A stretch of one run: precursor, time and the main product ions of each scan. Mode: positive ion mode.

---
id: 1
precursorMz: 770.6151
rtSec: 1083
peaks:
- [393.3494, 24]
- [395.3661, 19]
- [407.3691, 16]
- [441.3708, 17]
- [463.3422, 31]
- [467.3744, 100]
- [468.3799, 18]
- [547.4734, 26]
- [563.4660, 23]
- [770.6094, 34]

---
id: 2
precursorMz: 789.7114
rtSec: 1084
peaks:
- [95.0857, 9]
- [123.0799, 5]
- [141.0910, 100]
- [142.0932, 4]
- [169.1219, 28]
- [177.1636, 2]
- [365.3423, 80]
- [366.3444, 11]
- [407.3690, 2]
- [425.3791, 6]

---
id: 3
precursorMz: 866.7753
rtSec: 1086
peaks:
- [163.1481, 11]
- [177.1662, 3]
- [195.1787, 3]
- [231.2136, 3]
- [407.3712, 13]
- [408.3794, 4]
- [425.3790, 100]
- [426.3787, 14]
- [442.4045, 16]
- [443.3919, 2]

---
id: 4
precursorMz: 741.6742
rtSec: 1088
peaks:
- [121.0998, 35]
- [125.0585, 6]
- [141.0904, 10]
- [149.0953, 18]
- [167.1062, 100]
- [168.1088, 6]
- [169.1211, 16]
- [365.3407, 11]
- [377.3411, 97]
- [378.3436, 14]

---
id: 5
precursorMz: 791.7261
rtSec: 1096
peaks:
- [95.0841, 10]
- [123.0784, 4]
- [141.0900, 100]
- [142.0942, 6]
- [365.3396, 79]
- [366.3423, 13]
- [396.3721, 1]
- [409.3785, 2]
- [427.3891, 6]
- [428.3950, 1]

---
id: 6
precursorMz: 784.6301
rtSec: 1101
peaks:
- [95.0854, 7]
- [251.1968, 7]
- [477.3618, 20]
- [481.3871, 100]
- [482.3907, 14]
- [493.3488, 17]
- [499.3960, 7]
- [547.4667, 22]
- [563.4600, 24]
- [784.6238, 20]

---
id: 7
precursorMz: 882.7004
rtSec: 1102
peaks:
- [249.1842, 34]
- [251.2026, 32]
- [267.1898, 38]
- [493.3887, 33]
- [495.4008, 38]
- [505.3465, 35]
- [547.4610, 23]
- [561.4481, 46]
- [563.4644, 100]
- [579.4623, 55]

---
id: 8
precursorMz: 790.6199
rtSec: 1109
peaks:
- [81.0690, 5]
- [145.0999, 7]
- [149.1329, 5]
- [157.1004, 5]
- [317.2810, 15]
- [393.3495, 15]
- [395.3645, 86]
- [396.3656, 10]
- [411.3583, 100]
- [412.3622, 16]

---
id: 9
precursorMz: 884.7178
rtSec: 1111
peaks:
- [95.0847, 14]
- [251.1976, 14]
- [455.3534, 8]
- [481.3772, 12]
- [495.3982, 16]
- [547.4630, 34]
- [548.4703, 11]
- [559.4282, 13]
- [563.4652, 100]
- [564.4609, 25]

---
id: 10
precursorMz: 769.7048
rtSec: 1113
peaks:
- [121.0998, 43]
- [125.0583, 6]
- [149.0946, 17]
- [155.1048, 11]
- [167.1050, 93]
- [168.1069, 6]
- [169.1203, 33]
- [379.3530, 16]
- [391.3541, 100]
- [392.3560, 14]

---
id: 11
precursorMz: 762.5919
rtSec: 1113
peaks:
- [133.0986, 5]
- [145.1026, 5]
- [157.1000, 5]
- [159.1158, 7]
- [365.3193, 28]
- [366.3233, 5]
- [367.3329, 100]
- [368.3353, 18]
- [383.3264, 22]
- [384.3345, 13]

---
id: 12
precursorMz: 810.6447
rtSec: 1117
peaks:
- [503.3714, 26]
- [504.3805, 6]
- [507.4032, 100]
- [508.4049, 17]
- [519.3666, 14]
- [547.4689, 27]
- [548.4745, 6]
- [563.4643, 10]
- [759.6106, 6]
- [810.6381, 13]

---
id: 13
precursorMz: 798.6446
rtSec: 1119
peaks:
- [183.1394, 5]
- [251.2073, 7]
- [491.3751, 17]
- [495.4090, 100]
- [496.4140, 12]
- [507.3656, 25]
- [547.4699, 30]
- [548.4921, 5]
- [563.4711, 16]
- [798.6520, 36]

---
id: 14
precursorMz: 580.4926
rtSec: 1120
peaks:
- [161.0973, 93]
- [162.1000, 10]
- [201.1242, 6]
- [203.1083, 100]
- [204.1084, 5]
- [217.1590, 19]
- [259.1674, 18]
- [473.4052, 16]
- [529.4642, 38]
- [530.4698, 6]

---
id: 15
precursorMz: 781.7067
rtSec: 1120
peaks:
- [81.0713, 3]
- [93.0699, 5]
- [121.1016, 39]
- [125.0599, 5]
- [131.0861, 3]
- [149.0965, 22]
- [167.1073, 91]
- [168.1104, 5]
- [391.3591, 100]
- [392.3615, 16]

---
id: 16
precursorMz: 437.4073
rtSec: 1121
peaks:
- [100.9349, 64]
- [107.0832, 69]
- [135.1134, 70]
- [149.1331, 79]
- [159.1147, 81]
- [169.1161, 93]
- [187.1585, 100]
- [416.6573, 60]
- [419.4058, 82]
- [437.4055, 89]

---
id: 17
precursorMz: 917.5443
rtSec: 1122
peaks:
- [95.0860, 3]
- [391.3560, 3]
- [529.2298, 2]
- [534.2327, 10]
- [589.2432, 3]
- [589.2603, 2]
- [590.2434, 2]
- [620.2587, 13]
- [621.2662, 4]
- [917.5421, 100]

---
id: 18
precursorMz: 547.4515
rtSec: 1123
peaks:
- [109.0989, 25]
- [123.0788, 34]
- [189.1623, 25]
- [191.1755, 23]
- [203.1763, 39]
- [205.1923, 30]
- [217.1953, 25]
- [311.2743, 25]
- [407.3616, 100]
- [547.4456, 36]

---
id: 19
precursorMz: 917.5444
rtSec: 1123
peaks:
- [391.3557, 2]
- [534.2244, 8]
- [589.2448, 5]
- [590.2390, 1]
- [619.2617, 1]
- [620.2560, 11]
- [621.2634, 2]
- [649.2577, 1]
- [900.5575, 1]
- [917.5419, 100]

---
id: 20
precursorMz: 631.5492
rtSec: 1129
peaks:
- [147.1144, 39]
- [163.1140, 29]
- [219.2097, 44]
- [367.3369, 63]
- [395.3315, 100]
- [396.3377, 66]
- [413.3447, 91]
- [414.3470, 49]
- [595.5085, 61]
- [596.5247, 45]

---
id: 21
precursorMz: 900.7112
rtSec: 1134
peaks:
- [95.0846, 63]
- [135.1160, 38]
- [239.2390, 35]
- [313.2733, 37]
- [481.3931, 32]
- [495.4024, 92]
- [547.4736, 100]
- [563.4696, 49]
- [579.4599, 34]
- [900.7123, 78]

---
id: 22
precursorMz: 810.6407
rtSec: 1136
peaks:
- [245.2284, 12]
- [263.2361, 33]
- [467.3728, 11]
- [479.3695, 79]
- [480.3715, 15]
- [503.3702, 100]
- [504.3696, 11]
- [519.3611, 43]
- [759.6266, 11]
- [810.6429, 29]

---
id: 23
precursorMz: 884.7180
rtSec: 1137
peaks:
- [251.1995, 51]
- [313.2713, 31]
- [325.2334, 24]
- [495.4012, 69]
- [507.3632, 26]
- [547.4683, 72]
- [559.4356, 27]
- [563.4641, 100]
- [581.4681, 27]
- [884.7175, 26]

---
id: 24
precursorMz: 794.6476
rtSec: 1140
peaks:
- [95.0816, 4]
- [149.1304, 7]
- [235.2055, 8]
- [503.3668, 33]
- [504.3692, 7]
- [507.3983, 100]
- [508.3993, 21]
- [547.4649, 26]
- [548.4656, 3]
- [759.6042, 6]

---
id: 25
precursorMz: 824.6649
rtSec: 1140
peaks:
- [493.3804, 30]
- [517.3793, 57]
- [518.3895, 13]
- [521.4124, 100]
- [522.4140, 11]
- [533.3809, 39]
- [547.4644, 37]
- [563.4624, 16]
- [591.5016, 7]
- [773.6300, 8]

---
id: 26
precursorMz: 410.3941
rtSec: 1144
peaks:
- [81.0690, 4]
- [95.0833, 2]
- [109.0989, 3]
- [123.1147, 11]
- [151.1090, 3]
- [169.1196, 100]
- [170.1216, 7]
- [205.1913, 2]
- [393.3665, 21]
- [394.3690, 4]

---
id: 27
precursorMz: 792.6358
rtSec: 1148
peaks:
- [251.1989, 26]
- [507.4007, 100]
- [508.4090, 24]
- [519.3685, 64]
- [520.3696, 7]
- [563.4646, 100]
- [564.4650, 18]
- [775.6131, 33]
- [776.6062, 10]
- [792.6343, 5]

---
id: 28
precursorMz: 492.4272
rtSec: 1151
peaks:
- [123.1154, 4]
- [151.1107, 32]
- [152.1125, 10]
- [169.1207, 13]
- [171.0100, 6]
- [457.3848, 7]
- [458.3848, 3]
- [474.4096, 4]
- [475.3957, 100]
- [476.3975, 28]

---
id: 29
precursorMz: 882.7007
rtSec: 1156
peaks:
- [249.1817, 33]
- [313.2725, 17]
- [547.4646, 59]
- [561.4465, 19]
- [563.4603, 41]
- [575.4230, 23]
- [579.4571, 100]
- [580.4567, 23]
- [591.4222, 20]
- [882.6942, 87]

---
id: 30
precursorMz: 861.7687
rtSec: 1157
peaks:
- [95.0841, 2]
- [123.1154, 8]
- [141.0890, 16]
- [151.1097, 4]
- [169.1196, 100]
- [170.1227, 6]
- [219.2097, 2]
- [393.3668, 71]
- [394.3707, 11]
- [409.3759, 5]

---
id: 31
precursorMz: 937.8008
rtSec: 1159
peaks:
- [177.1609, 10]
- [191.1768, 10]
- [203.1767, 3]
- [205.1921, 8]
- [217.1906, 4]
- [219.2073, 8]
- [231.2069, 4]
- [409.3780, 100]
- [410.3810, 20]
- [469.3990, 3]

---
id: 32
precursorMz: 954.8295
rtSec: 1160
peaks:
- [177.1596, 10]
- [191.1761, 20]
- [203.1751, 4]
- [205.1920, 7]
- [219.2070, 18]
- [409.3766, 100]
- [410.3812, 22]
- [469.3970, 50]
- [470.3994, 11]
- [486.4237, 11]

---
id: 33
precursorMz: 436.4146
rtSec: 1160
peaks:
- [95.0836, 16]
- [97.0989, 4]
- [111.1132, 4]
- [123.0783, 19]
- [141.0886, 100]
- [142.0912, 6]
- [151.1095, 4]
- [169.1187, 24]
- [419.3809, 20]
- [420.3847, 4]

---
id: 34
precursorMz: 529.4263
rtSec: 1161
peaks:
- [177.1607, 15]
- [191.1755, 16]
- [192.1807, 12]
- [205.1917, 11]
- [219.2073, 18]
- [409.3738, 48]
- [410.3798, 100]
- [411.3826, 45]
- [470.3975, 40]
- [471.4105, 17]

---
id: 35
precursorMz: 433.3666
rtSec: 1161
peaks:
- [95.0830, 2]
- [99.0758, 1]
- [123.0768, 2]
- [141.0879, 14]
- [169.1225, 3]
- [191.1031, 30]
- [209.1138, 100]
- [210.1167, 7]
- [393.3625, 5]
- [433.3606, 14]

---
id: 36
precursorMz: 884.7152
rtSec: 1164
peaks:
- [95.0841, 21]
- [251.2022, 29]
- [313.2726, 23]
- [495.4037, 100]
- [496.4025, 22]
- [507.3680, 36]
- [547.4731, 58]
- [563.4727, 36]
- [799.6900, 21]
- [884.7203, 84]

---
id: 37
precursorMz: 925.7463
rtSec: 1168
peaks:
- [95.0842, 27]
- [99.0765, 21]
- [115.0750, 21]
- [133.0835, 14]
- [161.1296, 17]
- [197.1074, 17]
- [223.1669, 13]
- [313.2606, 26]
- [379.3164, 13]
- [925.7413, 100]

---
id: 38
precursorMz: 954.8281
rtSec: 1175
peaks:
- [177.1620, 4]
- [191.1772, 5]
- [219.2088, 4]
- [231.2089, 5]
- [259.2392, 4]
- [409.3807, 100]
- [410.3824, 22]
- [469.4001, 9]
- [486.4274, 15]
- [487.4286, 2]

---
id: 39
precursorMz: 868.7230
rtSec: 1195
peaks:
- [491.3720, 40]
- [495.4007, 100]
- [496.4049, 19]
- [505.3839, 17]
- [509.4188, 20]
- [547.4683, 80]
- [548.4711, 20]
- [559.4290, 24]
- [799.6823, 44]
- [800.6855, 17]

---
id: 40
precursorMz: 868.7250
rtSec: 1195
peaks:
- [491.3695, 41]
- [495.4017, 100]
- [496.4053, 18]
- [505.3839, 17]
- [509.4146, 20]
- [547.4671, 82]
- [559.4310, 26]
- [799.6790, 54]
- [800.6811, 18]
- [815.6683, 16]

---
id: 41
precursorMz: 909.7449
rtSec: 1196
peaks:
- [95.0852, 32]
- [109.0998, 48]
- [133.0944, 25]
- [313.2690, 25]
- [366.1474, 100]
- [390.1486, 29]
- [408.1768, 31]
- [425.3610, 27]
- [464.2187, 44]
- [520.2858, 33]

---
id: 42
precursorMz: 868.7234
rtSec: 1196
peaks:
- [481.3839, 20]
- [491.3674, 42]
- [495.3994, 100]
- [496.4042, 19]
- [509.4164, 21]
- [543.4361, 18]
- [547.4678, 87]
- [548.4714, 20]
- [559.4296, 26]
- [799.6788, 52]

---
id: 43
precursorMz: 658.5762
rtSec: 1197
peaks:
- [147.1166, 19]
- [163.1090, 19]
- [219.2079, 38]
- [241.1560, 16]
- [367.3308, 50]
- [377.3148, 28]
- [395.3272, 91]
- [413.3395, 100]
- [414.3372, 16]
- [623.5349, 61]

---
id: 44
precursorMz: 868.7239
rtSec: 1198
peaks:
- [481.3840, 33]
- [491.3695, 49]
- [495.4005, 100]
- [496.4075, 20]
- [543.4379, 19]
- [547.4682, 91]
- [548.4716, 20]
- [559.4318, 28]
- [799.6761, 56]
- [800.6798, 20]

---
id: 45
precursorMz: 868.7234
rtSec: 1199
peaks:
- [481.3831, 35]
- [491.3683, 51]
- [495.4013, 100]
- [496.4020, 21]
- [547.4673, 99]
- [548.4735, 23]
- [559.4309, 31]
- [799.6785, 52]
- [800.6848, 18]
- [815.6724, 18]

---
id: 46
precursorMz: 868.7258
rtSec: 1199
peaks:
- [481.3841, 38]
- [491.3684, 49]
- [495.3997, 100]
- [547.4666, 91]
- [548.4710, 22]
- [559.4286, 28]
- [747.6070, 20]
- [799.6754, 58]
- [800.6786, 21]
- [815.6677, 22]

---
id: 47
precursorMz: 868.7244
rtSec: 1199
peaks:
- [481.3834, 39]
- [491.3666, 53]
- [495.3996, 100]
- [547.4677, 94]
- [548.4704, 23]
- [559.4294, 31]
- [747.6076, 22]
- [799.6755, 62]
- [800.6767, 21]
- [815.6710, 22]

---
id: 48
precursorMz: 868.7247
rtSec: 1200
peaks:
- [481.3837, 40]
- [491.3674, 51]
- [495.3976, 100]
- [509.4154, 21]
- [547.4662, 96]
- [548.4661, 22]
- [559.4278, 34]
- [747.6052, 21]
- [799.6757, 62]
- [800.6752, 23]

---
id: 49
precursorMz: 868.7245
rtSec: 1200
peaks:
- [481.3826, 47]
- [491.3680, 58]
- [495.3981, 100]
- [547.4662, 99]
- [548.4689, 23]
- [559.4278, 33]
- [747.6052, 26]
- [799.6730, 67]
- [800.6783, 26]
- [815.6677, 22]

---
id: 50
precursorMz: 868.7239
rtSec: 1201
peaks:
- [481.3860, 49]
- [491.3674, 59]
- [495.3995, 99]
- [547.4671, 100]
- [548.4712, 23]
- [559.4312, 35]
- [747.6084, 26]
- [799.6782, 62]
- [800.6790, 24]
- [815.6677, 23]

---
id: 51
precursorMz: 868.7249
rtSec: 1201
peaks:
- [481.3838, 52]
- [491.3689, 58]
- [495.3997, 90]
- [547.4669, 100]
- [548.4693, 23]
- [559.4293, 31]
- [747.6087, 25]
- [799.6760, 61]
- [800.6776, 23]
- [815.6678, 24]

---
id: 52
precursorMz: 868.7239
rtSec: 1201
peaks:
- [481.3885, 52]
- [491.3742, 52]
- [495.4056, 86]
- [547.4739, 100]
- [548.4780, 22]
- [559.4370, 32]
- [747.6172, 28]
- [799.6853, 61]
- [800.6846, 22]
- [815.6777, 21]

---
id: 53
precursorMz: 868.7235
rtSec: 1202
peaks:
- [481.3875, 58]
- [491.3724, 56]
- [495.4031, 98]
- [547.4703, 100]
- [548.4731, 24]
- [559.4343, 35]
- [747.6119, 34]
- [799.6802, 70]
- [800.6832, 25]
- [815.6743, 22]

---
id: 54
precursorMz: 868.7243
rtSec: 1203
peaks:
- [481.3872, 55]
- [491.3712, 59]
- [495.4044, 87]
- [547.4713, 100]
- [548.4745, 23]
- [559.4346, 33]
- [747.6105, 30]
- [799.6808, 64]
- [800.6858, 24]
- [815.6743, 24]

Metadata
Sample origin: Euphorbia milii
MS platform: Maxis II q-TOF
Preparation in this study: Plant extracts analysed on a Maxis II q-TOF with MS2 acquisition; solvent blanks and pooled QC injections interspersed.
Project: Various plant parts
Keywords: Euphorbia, LC-MS
